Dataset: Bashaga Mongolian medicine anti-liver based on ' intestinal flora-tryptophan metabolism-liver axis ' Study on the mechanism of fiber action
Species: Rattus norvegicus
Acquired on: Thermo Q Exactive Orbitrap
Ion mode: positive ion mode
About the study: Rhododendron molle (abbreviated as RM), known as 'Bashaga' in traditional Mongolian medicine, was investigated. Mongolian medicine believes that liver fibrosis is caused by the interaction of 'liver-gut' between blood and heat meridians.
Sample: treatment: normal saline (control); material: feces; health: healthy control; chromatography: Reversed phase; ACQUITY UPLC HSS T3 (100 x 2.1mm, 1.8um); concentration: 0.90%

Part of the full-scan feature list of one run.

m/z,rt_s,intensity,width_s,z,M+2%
270.316,6,3.3e5,13,-,-
427.357,6,1.8e5,43,-,-
176.960,9,1.2e6,58,-,-
139.112,15,9.4e4,50,-,-
347.874,26,1.5e5,39,-,-
513.818,26,9.5e4,33,-,-
139.964,28,1.9e6,15,-,-
155.975,28,1.1e6,60,-,-
140.951,28,8.8e5,19,-,-
178.991,28,4.8e5,58,-,-
156.975,28,1.1e5,54,-,-
230.946,28,8.7e4,32,-,-
131.970,30,9.4e4,19,-,-
139.963,37,1.8e6,9,-,-
270.316,41,1.2e5,20,-,-
139.963,45,1.9e6,13,-,-
174.964,45,1.0e5,13,-,-
184.084,50,7.9e4,24,-,-
141.954,54,2.1e5,50,-,-
143.959,56,1.1e6,21,-,-
145.010,58,9.2e5,8,-,-
128.016,60,1.8e6,10,-,-
221.931,60,1.5e6,13,-,-
318.909,60,1.3e6,13,-,-
128.024,60,1.1e6,10,-,-
244.947,60,9.4e5,13,-,-
251.952,60,5.1e5,10,-,-
300.898,60,4.7e5,13,-,-
290.914,60,4.4e5,13,-,-
272.903,60,4.4e5,10,-,-
317.901,60,4.2e5,8,-,-
249.937,60,1.6e5,15,-,-
468.914,62,1.9e6,8,-,-
330.931,62,1.9e6,8,1,27
124.042,62,1.8e6,8,-,-
263.010,62,1.8e6,8,-,-
184.960,62,1.7e6,8,-,-
398.906,62,1.6e6,8,-,-
174.025,62,1.5e6,8,-,-
258.964,62,1.5e6,8,-,-
284.926,62,1.5e6,8,-,-
245.995,62,1.4e6,8,-,-
191.990,62,1.4e6,8,-,-
214.918,62,1.4e6,8,-,-
382.928,62,1.3e6,8,-,-
348.942,62,1.3e6,8,-,-
162.994,62,1.3e6,8,-,-
119.036,62,1.2e6,8,-,-
192.987,62,1.2e6,8,-,-
248.901,62,1.2e6,13,-,-
469.915,62,1.1e6,8,-,-
183.963,62,1.1e6,8,-,-
120.033,62,1.1e6,8,-,-
373.946,62,1.1e6,8,-,-
262.007,62,1.0e6,8,-,-
120.981,62,9.9e5,10,-,-
214.005,62,9.6e5,8,-,-
246.979,62,9.6e5,8,-,-
374.942,62,9.5e5,8,1,-
260.010,62,9.2e5,8,-,-
242.951,62,9.1e5,8,-,-
332.964,62,8.5e5,8,-,-
167.013,62,8.1e5,13,-,-
312.921,62,7.9e5,8,-,-
220.944,62,7.7e5,8,-,-
204.969,62,6.9e5,8,-,-
124.015,62,6.7e5,8,-,-
230.928,62,6.3e5,8,-,-
108.962,62,6.1e5,8,-,-
272.942,62,5.9e5,8,-,-
170.041,62,5.4e5,13,-,-
144.992,62,5.4e5,8,-,-
263.003,62,5.3e5,8,-,-
214.912,62,5.3e5,10,-,-
314.953,62,5.2e5,8,-,-
156.051,62,5.0e5,10,-,-
160.046,62,5.0e5,8,-,-
162.008,62,4.9e5,8,-,-
145.035,62,4.7e5,8,-,-
119.031,62,4.2e5,8,-,-
173.979,62,3.2e5,8,-,-
188.956,62,2.7e5,8,-,-
124.025,62,2.5e5,8,-,-
114.040,62,2.4e5,8,-,-
153.007,62,1.8e5,8,-,-
110.012,65,1.2e6,10,-,-
128.026,65,1.1e6,10,-,-
230.890,65,8.4e5,13,-,-
249.926,65,5.5e5,10,-,-
204.929,65,5.0e5,10,-,-
149.953,65,4.8e5,10,-,-
259.991,65,4.2e5,13,-,-
125.012,65,2.9e5,13,-,-
119.019,65,1.9e5,15,-,-
148.116,67,9.9e5,8,-,-
215.088,67,7.9e5,8,-,-
158.166,67,6.5e5,11,-,-
129.103,67,4.7e5,11,-,-
161.129,67,3.8e5,11,-,-
204.135,67,3.3e5,8,-,-
239.151,69,1.3e6,11,-,-
237.907,69,5.7e5,13,-,-
168.077,69,2.4e5,11,-,-
213.099,69,1.3e5,9,-,-
139.915,71,1.3e6,9,-,-
171.150,71,1.3e6,17,-,-
156.150,71,4.9e5,6,-,-
110.072,71,4.5e5,13,-,-
290.208,71,4.4e5,13,-,-
170.093,71,1.9e5,9,-,-
106.051,73,1.8e6,8,-,-
309.166,73,1.7e6,15,1,-
182.093,73,1.2e6,13,-,-
392.167,73,8.5e5,13,-,-
259.070,73,5.1e5,9,-,-
284.137,73,4.3e5,6,-,-
194.139,73,3.6e5,8,-,-
288.119,73,2.9e5,27,-,-
176.972,73,2.5e5,11,-,-
318.130,73,1.9e5,11,-,-
168.150,73,1.6e5,9,-,-
187.145,75,1.6e6,13,-,-
262.050,75,1.4e6,13,-,-
134.045,75,1.3e6,13,-,-
273.145,75,1.3e6,15,1,-
291.155,75,8.7e5,15,-,-
112.896,75,6.2e5,6,-,-
280.130,75,3.6e5,8,-,-
158.093,75,3.5e5,29,-,-
272.197,75,3.3e5,13,-,-
136.097,75,3.1e5,8,-,-
244.130,75,2.9e5,11,-,-
165.983,75,1.2e5,11,-,-
131.930,77,1.9e6,10,-,-
149.941,77,1.4e6,10,-,-
205.155,77,8.8e5,8,-,-
216.064,77,6.8e5,10,-,-
349.161,77,5.4e5,8,-,-
304.151,77,5.2e5,17,-,-
319.151,77,5.0e5,11,-,-
246.157,77,4.8e5,8,-,-
286.177,77,4.6e5,11,-,-
230.187,77,4.4e5,10,-,-
285.156,77,3.8e5,6,-,-
166.108,77,3.0e5,8,-,-
293.171,77,2.8e5,11,-,-
299.127,77,2.3e5,13,-,-
178.050,77,1.8e5,6,-,-
272.964,79,1.8e6,8,-,-
289.151,79,1.8e6,8,-,-
231.146,79,1.5e6,8,-,-
200.176,79,1.3e6,6,-,-
415.054,79,1.2e6,10,-,-
233.983,79,1.2e6,12,-,-
132.066,79,1.2e6,15,-,-
192.056,79,1.1e6,8,-,-
305.125,79,1.1e6,10,-,-
134.060,79,1.1e6,8,-,-
189.135,79,1.1e6,10,-,-
363.177,79,9.9e5,6,-,-
192.123,79,9.7e5,10,-,-
303.156,79,9.5e5,10,1,-
194.103,79,8.8e5,10,-,-
196.108,79,8.6e5,10,-,-
333.166,79,7.9e5,10,-,-
247.166,79,7.9e5,10,-,-
224.113,79,7.9e5,13,-,-
204.098,79,7.8e5,10,-,-
219.170,79,7.7e5,8,-,-
215.972,79,7.0e5,10,-,-
249.038,79,7.0e5,8,-,-
265.023,79,6.9e5,8,-,-
252.956,79,6.7e5,8,-,-
260.197,79,6.3e5,10,-,-
302.135,79,6.3e5,21,-,-
262.140,79,6.2e5,13,-,-
219.134,79,5.8e5,15,-,-
143.019,79,5.7e5,8,-,-
272.124,79,5.7e5,15,-,-
261.145,79,5.2e5,17,-,-
279.000,79,5.2e5,10,-,-
226.119,79,4.7e5,10,-,-
296.135,79,4.5e5,10,-,-
222.135,79,4.3e5,23,-,-
239.114,79,3.8e5,6,-,-
229.988,79,3.8e5,10,-,-
268.972,79,3.1e5,8,-,-
199.108,79,2.9e5,23,-,-
122.061,79,2.1e5,17,-,-
180.087,81,1.9e6,12,-,-
215.103,81,1.7e6,8,-,-
200.045,81,1.7e6,10,-,-
132.959,81,1.6e6,12,-,-
134.081,81,1.6e6,10,-,-
355.033,81,1.6e6,10,-,-
218.103,81,1.5e6,12,-,-
330.119,81,1.5e6,8,-,-
166.054,81,1.5e6,8,-,-
185.039,81,1.4e6,6,-,-
164.092,81,1.4e6,10,-,-
199.025,81,1.3e6,8,-,-
206.139,81,1.2e6,10,-,-
385.043,81,1.1e6,8,-,-
154.054,81,1.1e6,6,-,-
173.092,81,1.0e6,19,-,-
335.095,81,9.5e5,10,-,-
275.160,81,9.3e5,10,-,-
316.103,81,9.3e5,8,-,-
236.113,81,9.0e5,17,-,-
543.133,81,8.8e5,15,-,-
253.001,81,8.5e5,10,-,-
307.150,81,8.4e5,17,-,-
302.171,81,7.6e5,8,-,-
144.959,81,7.6e5,14,-,-
236.150,81,7.3e5,10,-,-
238.129,81,7.0e5,10,-,-
308.134,81,6.6e5,17,-,-
314.135,81,6.6e5,10,-,-
220.082,81,6.4e5,12,-,-
114.055,81,6.3e5,10,-,-
245.077,81,6.2e5,10,-,-
153.103,81,6.1e5,12,-,-
234.098,81,6.0e5,19,-,-
220.975,81,5.7e5,10,-,-
154.967,81,5.5e5,17,-,-
171.113,81,5.2e5,15,-,-
234.109,81,5.2e5,17,-,-
262.985,81,5.1e5,12,-,-
205.119,81,4.8e5,23,-,-
259.129,81,4.7e5,21,-,-
277.140,81,4.6e5,19,-,-
448.193,81,4.5e5,8,-,-
258.145,81,4.5e5,14,-,-
229.119,81,4.3e5,23,-,-
133.097,81,4.1e5,8,-,-
290.010,81,4.0e5,8,-,-
326.145,81,3.9e5,8,-,-
173.961,81,3.9e5,8,-,-
271.093,81,3.8e5,12,-,-
185.961,81,3.8e5,12,-,-
286.140,81,3.7e5,17,-,-
217.155,81,3.6e5,8,-,-
172.974,81,3.5e5,8,-,-
292.114,81,3.5e5,12,-,-
120.102,81,3.2e5,8,-,-
276.192,81,3.2e5,10,-,-
207.098,81,3.2e5,14,-,-
290.124,81,3.1e5,12,-,-
233.150,81,3.1e5,19,-,-
312.129,81,2.7e5,10,-,-
245.150,81,2.7e5,21,-,-
228.087,81,2.6e5,15,-,-
224.600,81,2.4e5,8,-,-
124.076,81,2.3e5,12,-,-
146.081,84,1.8e6,12,-,-
173.042,84,1.8e6,10,-,-
162.076,84,1.7e6,12,-,-
240.956,84,1.7e6,8,-,-
104.071,84,1.5e6,12,-,-
325.022,84,1.4e6,8,-,-
202.071,84,1.3e6,8,-,-
250.129,84,1.2e6,19,-,-
222.990,84,1.2e6,12,-,-
204.980,84,1.1e6,12,-,-
305.085,84,1.1e6,10,-,-
115.039,84,1.0e6,15,-,-
219.035,84,8.3e5,10,-,-
177.087,84,8.0e5,10,-,-
133.050,84,7.5e5,10,-,-
213.124,84,6.4e5,17,-,-
168.087,84,5.8e5,8,-,-
158.081,84,5.3e5,19,-,-
282.119,84,5.0e5,12,-,-
243.146,84,4.9e5,10,-,-
192.087,84,4.8e5,17,-,-
252.985,84,4.6e5,8,-,-
307.114,84,3.6e5,14,-,-
167.975,84,3.5e5,10,-,-
174.077,86,1.4e6,15,-,-
206.995,86,1.3e6,6,-,-
266.124,86,1.2e6,12,-,-
490.177,86,1.2e6,12,-,-
164.985,86,1.1e6,8,-,-
281.071,86,1.0e6,8,-,-
338.183,86,9.2e5,8,-,-
202.192,86,8.2e5,10,-,-
307.011,86,7.7e5,17,-,-
174.022,86,7.5e5,14,-,-
273.082,86,7.5e5,10,-,-
367.033,86,7.4e5,12,-,-
248.124,86,6.2e5,10,-,-
462.182,86,4.8e5,17,-,-
129.066,86,4.4e5,12,-,-
252.108,86,4.4e5,17,-,-
256.130,86,4.2e5,19,-,-
232.975,86,3.8e5,17,-,-
203.972,86,3.6e5,10,-,-
264.108,86,3.5e5,19,-,-
198.076,86,2.7e5,15,-,-
310.114,88,1.9e6,8,-,-
266.066,88,1.8e6,8,-,-
396.035,88,1.8e6,10,-,-
280.052,88,1.7e6,17,2,-
126.055,88,1.6e6,10,-,-
277.001,88,1.6e6,19,-,-
292.103,88,1.4e6,8,-,-
265.046,88,1.4e6,10,-,-
234.134,88,1.3e6,12,-,-
361.078,88,1.2e6,13,2,-
132.077,88,1.2e6,6,-,-
456.057,88,1.1e6,8,-,-
309.570,88,1.1e6,6,-,-
216.123,88,1.1e6,12,-,-
221.113,88,1.0e6,8,-,-
198.969,88,9.6e5,19,-,-
205.082,88,9.4e5,10,-,-
547.096,88,9.2e5,8,-,-
220.118,88,9.1e5,19,-,-
109.029,88,8.7e5,12,-,-
203.103,88,8.5e5,15,-,-
262.104,88,8.4e5,10,-,-
235.093,88,8.2e5,10,-,-
275.993,88,8.0e5,21,-,-
201.160,88,7.6e5,14,-,-
618.133,88,7.0e5,8,-,-
258.077,88,6.2e5,8,-,-
411.099,88,6.2e5,10,-,-
216.980,88,5.7e5,14,-,-
402.163,88,5.7e5,12,-,-
289.092,88,5.6e5,8,-,-
258.006,88,5.3e5,19,-,-
441.053,88,5.3e5,13,-,-
215.996,88,5.2e5,17,-,-
324.129,88,4.9e5,15,-,-
228.098,88,4.6e5,23,-,-
276.017,88,4.5e5,21,-,-
252.145,88,4.2e5,10,-,-
263.161,88,3.9e5,17,-,-
379.033,88,3.8e5,21,-,-
427.076,88,3.6e5,13,-,-
340.073,88,3.6e5,13,-,-
248.990,88,3.5e5,15,-,-
276.156,88,3.1e5,32,-,-
255.145,88,3.1e5,23,-,-
275.124,88,2.6e5,23,-,-
217.082,88,2.4e5,13,-,-
121.029,88,2.1e5,70,-,-
227.114,90,1.8e6,11,-,-
522.204,90,1.7e6,17,-,-
229.130,90,1.4e6,13,-,-
259.140,90,1.3e6,13,-,-
157.061,90,1.3e6,10,-,-
161.092,90,1.3e6,13,-,-
301.151,90,1.3e6,13,-,-
188.092,90,1.2e6,23,-,-
432.172,90,1.2e6,23,-,-
487.166,90,1.1e6,10,-,-
255.134,90,1.0e6,11,-,-
216.098,90,9.4e5,13,-,-
355.078,90,9.2e5,10,-,-
330.140,90,9.0e5,19,-,-
245.114,90,8.5e5,13,-,-
295.103,90,8.5e5,19,-,-
232.118,90,8.4e5,15,-,-
303.167,90,8.2e5,8,-,-
366.140,90,7.6e5,11,-,-
253.129,90,7.4e5,13,-,-
171.077,90,7.4e5,15,-,-
384.151,90,7.3e5,8,-,-
230.114,90,7.2e5,15,-,-
248.113,90,7.1e5,19,-,-
300.129,90,7.0e5,28,-,-
172.072,90,6.5e5,8,-,-
321.129,90,6.5e5,8,-,-
232.093,90,5.9e5,8,-,-
202.108,90,5.9e5,17,-,-
250.093,90,5.8e5,19,-,-
317.146,90,5.8e5,13,-,-
113.000,90,5.7e5,10,-,-
185.092,90,5.5e5,15,-,-
241.130,90,5.5e5,10,-,-
306.155,90,5.2e5,13,-,-
231.098,90,4.9e5,17,-,-
200.092,90,4.9e5,15,-,-
218.114,90,4.8e5,19,-,-
191.103,90,4.6e5,23,-,-
374.156,90,4.6e5,8,-,-
187.072,90,4.6e5,19,-,-
186.088,90,4.4e5,23,-,-
292.140,90,4.4e5,13,-,-
499.075,90,4.1e5,15,-,-
388.182,90,4.0e5,15,-,-
271.082,90,3.9e5,8,-,-
299.135,90,3.8e5,10,-,-
391.183,90,3.8e5,8,-,-
243.134,90,3.7e5,17,-,-
278.124,90,3.7e5,19,-,-
291.119,90,2.8e5,17,-,-
261.109,90,2.6e5,19,-,-
190.108,92,1.9e6,21,-,-
